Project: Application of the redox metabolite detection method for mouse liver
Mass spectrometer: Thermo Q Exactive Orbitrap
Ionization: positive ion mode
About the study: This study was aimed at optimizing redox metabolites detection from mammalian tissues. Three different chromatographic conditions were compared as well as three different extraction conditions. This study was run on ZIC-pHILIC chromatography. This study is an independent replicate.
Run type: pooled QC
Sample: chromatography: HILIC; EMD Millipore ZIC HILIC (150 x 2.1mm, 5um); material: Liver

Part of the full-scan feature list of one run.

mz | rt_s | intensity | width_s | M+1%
822.754 | 264 | 1.1e5 | 55 | -
928.832 | 264 | 7.3e4 | 48 | 61
862.784 | 264 | 5.9e4 | 64 | -
712.644 | 264 | 4.5e4 | 97 | -
621.439 | 264 | 4.1e4 | 62 | -
305.303 | 264 | 3.8e4 | 55 | -
933.864 | 264 | 3.8e4 | 46 | 74
226.159 | 264 | 3.8e4 | 52 | -
205.137 | 264 | 3.5e4 | 49 | -
480.234 | 264 | 3.0e4 | 27 | -
626.534 | 264 | 2.8e4 | 10 | -
926.814 | 264 | 2.7e4 | 9 | -
159.157 | 266 | 3.8e4 | 43 | -
107.070 | 266 | 2.6e4 | 21 | -
890.815 | 266 | 2.4e4 | 9 | -
226.098 | 267 | 3.0e4 | 31 | -
143.082 | 269 | 1.5e5 | 21 | -
825.772 | 269 | 3.7e4 | 57 | -
103.956 | 269 | 3.7e4 | 22 | -
322.259 | 269 | 3.0e4 | 32 | -
334.113 | 270 | 1.2e5 | 19 | -
215.139 | 270 | 4.7e4 | 67 | -
346.222 | 270 | 4.0e4 | 25 | -
154.086 | 270 | 2.9e4 | 31 | -
139.112 | 272 | 3.8e4 | 39 | -
370.432 | 272 | 3.7e4 | 133 | -
821.741 | 272 | 3.3e4 | 15 | -
319.284 | 272 | 2.9e4 | 20 | -
158.173 | 272 | 2.6e4 | 11 | -
930.848 | 273 | 1.7e5 | 70 | 69
289.055 | 273 | 1.4e5 | 21 | -
203.103 | 273 | 1.3e5 | 21 | -
213.090 | 273 | 4.9e4 | 18 | -
489.360 | 273 | 4.8e4 | 96 | -
297.181 | 273 | 4.4e4 | 27 | -
601.523 | 273 | 4.4e4 | 102 | -
155.154 | 273 | 4.4e4 | 128 | -
159.149 | 273 | 3.9e4 | 103 | -
270.315 | 273 | 3.7e4 | 93 | -
792.706 | 273 | 3.5e4 | 40 | -
496.421 | 273 | 3.2e4 | 14 | -
273.253 | 273 | 3.1e4 | 21 | -
229.199 | 273 | 2.7e4 | 13 | -
148.025 | 275 | 6.1e4 | 114 | -
137.059 | 275 | 5.5e4 | 18 | -
766.690 | 275 | 4.0e4 | 69 | -
130.050 | 275 | 3.7e4 | 28 | -
252.159 | 275 | 2.9e4 | 18 | -
171.076 | 276 | 1.8e5 | 22 | -
217.082 | 276 | 1.3e5 | 20 | -
408.971 | 276 | 9.5e4 | 24 | -
607.968 | 276 | 3.8e4 | 15 | -
190.014 | 276 | 3.7e4 | 10 | -
357.282 | 276 | 3.6e4 | 21 | -
183.102 | 276 | 3.3e4 | 46 | -
752.514 | 276 | 2.9e4 | 15 | -
804.943 | 278 | 4.6e4 | 23 | -
285.200 | 278 | 4.6e4 | 43 | -
275.258 | 278 | 4.1e4 | 130 | -
138.055 | 278 | 4.1e4 | 70 | -
362.211 | 278 | 3.7e4 | 13 | -
294.264 | 278 | 3.1e4 | 12 | -
427.139 | 279 | 1.3e5 | 26 | -
417.114 | 279 | 1.2e5 | 26 | -
166.097 | 279 | 6.8e4 | 64 | -
173.092 | 279 | 5.2e4 | 10 | -
199.071 | 279 | 4.7e4 | 15 | -
795.726 | 279 | 3.7e4 | 22 | -
629.553 | 279 | 3.5e4 | 12 | -
229.086 | 279 | 2.8e4 | 15 | -
811.757 | 281 | 2.9e4 | 11 | -
229.235 | 282 | 4.3e4 | 83 | -
226.159 | 282 | 3.5e4 | 9 | -
138.091 | 282 | 2.9e4 | 17 | -
418.107 | 284 | 1.9e5 | 24 | 22
344.206 | 284 | 7.7e4 | 27 | -
838.783 | 284 | 5.0e4 | 79 | -
740.676 | 284 | 3.9e4 | 42 | -
218.150 | 284 | 3.4e4 | 9 | -
317.149 | 284 | 3.2e4 | 15 | -
438.092 | 285 | 1.3e5 | 24 | 23
166.073 | 285 | 1.2e5 | 23 | -
448.350 | 285 | 2.9e4 | 17 | -
144.102 | 285 | 2.9e4 | 14 | -
814.686 | 285 | 2.6e4 | 12 | -
166.079 | 287 | 6.9e4 | 11 | -
218.130 | 287 | 5.6e4 | 18 | -
580.322 | 287 | 4.4e4 | 99 | -
175.108 | 287 | 3.8e4 | 20 | -
177.055 | 287 | 3.7e4 | 17 | -
665.466 | 287 | 3.0e4 | 11 | -
225.087 | 287 | 2.9e4 | 17 | -
308.117 | 288 | 8.0e4 | 30 | -
166.093 | 288 | 5.5e4 | 8 | -
657.585 | 288 | 4.1e4 | 12 | -
187.108 | 288 | 4.0e4 | 50 | -
159.065 | 288 | 4.0e4 | 8 | -
193.083 | 288 | 3.1e4 | 12 | -
145.986 | 288 | 3.0e4 | 12 | -
437.345 | 290 | 9.7e4 | 112 | -
253.180 | 290 | 4.2e4 | 15 | -
95.060 | 290 | 3.9e4 | 15 | -
172.141 | 290 | 3.9e4 | 8 | -
422.383 | 290 | 3.1e4 | 11 | -
809.740 | 290 | 2.9e4 | 9 | -
301.049 | 291 | 7.4e4 | 41 | -
117.102 | 291 | 6.2e4 | 112 | -
120.077 | 291 | 4.7e4 | 9 | -
245.077 | 291 | 4.3e4 | 15 | -
120.076 | 291 | 4.0e4 | 17 | -
230.175 | 291 | 2.8e4 | 18 | -
149.060 | 293 | 1.7e5 | 21 | -
339.264 | 293 | 1.4e5 | 109 | -
131.049 | 293 | 9.8e4 | 23 | -
166.081 | 293 | 8.9e4 | 15 | -
431.384 | 293 | 8.3e4 | 115 | -
146.118 | 293 | 5.4e4 | 30 | -
120.085 | 293 | 4.7e4 | 11 | -
237.169 | 293 | 4.5e4 | 68 | -
173.119 | 293 | 4.3e4 | 143 | -
621.439 | 293 | 3.9e4 | 59 | -
682.597 | 293 | 3.6e4 | 18 | -
278.269 | 293 | 3.3e4 | 21 | -
444.308 | 293 | 3.0e4 | 36 | -
121.078 | 293 | 2.9e4 | 6 | -
449.010 | 293 | 2.6e4 | 14 | -
413.124 | 294 | 2.4e5 | 23 | 18
103.054 | 294 | 1.8e5 | 18 | -
201.087 | 294 | 1.6e5 | 35 | -
685.012 | 294 | 1.3e5 | 21 | -
118.065 | 294 | 1.1e5 | 23 | -
241.154 | 294 | 1.0e5 | 38 | -
255.145 | 294 | 1.0e5 | 33 | -
175.111 | 294 | 9.1e4 | 14 | -
408.272 | 294 | 9.0e4 | 186 | -
190.086 | 294 | 8.3e4 | 18 | -
371.032 | 294 | 7.3e4 | 18 | -
298.114 | 294 | 7.2e4 | 32 | -
907.849 | 294 | 3.8e4 | 60 | -
107.049 | 294 | 3.8e4 | 18 | -
109.101 | 294 | 3.2e4 | 18 | -
167.084 | 296 | 4.9e4 | 12 | -
101.060 | 296 | 4.3e4 | 112 | -
330.060 | 296 | 3.3e4 | 20 | -
113.035 | 297 | 1.5e5 | 20 | -
210.050 | 297 | 7.7e4 | 23 | -
195.049 | 297 | 7.1e4 | 14 | -
158.111 | 297 | 5.1e4 | 20 | -
267.059 | 297 | 5.1e4 | 12 | -
72.081 | 297 | 3.6e4 | 99 | -
91.054 | 297 | 3.5e4 | 30 | -
338.341 | 297 | 3.2e4 | 18 | -
289.040 | 299 | 1.0e5 | 23 | -
168.090 | 299 | 4.2e4 | 15 | -
130.061 | 299 | 3.2e4 | 9 | -
311.022 | 299 | 2.8e4 | 18 | -
150.076 | 299 | 2.7e4 | 14 | -
797.740 | 299 | 2.7e4 | 18 | -
173.067 | 300 | 2.0e5 | 20 | -
229.154 | 300 | 1.4e5 | 21 | -
428.077 | 300 | 1.2e5 | 27 | -
242.223 | 300 | 7.5e4 | 62 | -
206.067 | 300 | 4.7e4 | 106 | -
429.069 | 302 | 6.1e4 | 26 | -
302.124 | 302 | 6.0e4 | 12 | -
218.125 | 302 | 4.3e4 | 21 | -
706.993 | 302 | 3.7e4 | 15 | -
866.193 | 302 | 3.7e4 | 32 | -
285.200 | 302 | 3.2e4 | 33 | -
768.705 | 302 | 3.1e4 | 21 | -
332.999 | 302 | 2.9e4 | 54 | -
99.055 | 302 | 2.8e4 | 14 | -
809.741 | 302 | 2.7e4 | 12 | -
173.154 | 303 | 3.4e4 | 12 | -
149.064 | 303 | 3.2e4 | 32 | -
612.182 | 303 | 2.4e4 | 12 | -
130.086 | 305 | 1.3e5 | 48 | -
137.039 | 305 | 6.0e4 | 20 | -
139.098 | 305 | 5.7e4 | 24 | -
237.106 | 305 | 4.2e4 | 20 | -
933.865 | 305 | 3.9e4 | 15 | -
246.145 | 305 | 3.9e4 | 50 | -
231.097 | 305 | 3.6e4 | 27 | -
448.290 | 306 | 1.4e5 | 197 | -
573.492 | 306 | 1.3e5 | 106 | -
120.066 | 306 | 9.8e4 | 47 | -
255.091 | 306 | 8.9e4 | 23 | -
460.269 | 306 | 8.7e4 | 190 | -
465.377 | 306 | 7.7e4 | 126 | -
432.238 | 306 | 4.9e4 | 161 | -
432.387 | 306 | 3.7e4 | 11 | -
169.134 | 306 | 3.6e4 | 102 | -
378.357 | 306 | 3.5e4 | 26 | -
189.073 | 306 | 3.4e4 | 12 | -
740.675 | 306 | 3.3e4 | 17 | -
198.113 | 306 | 3.3e4 | 63 | -
929.834 | 306 | 2.9e4 | 17 | -
483.409 | 306 | 2.7e4 | 6 | -
253.117 | 308 | 9.0e4 | 23 | -
253.180 | 308 | 4.1e4 | 44 | -
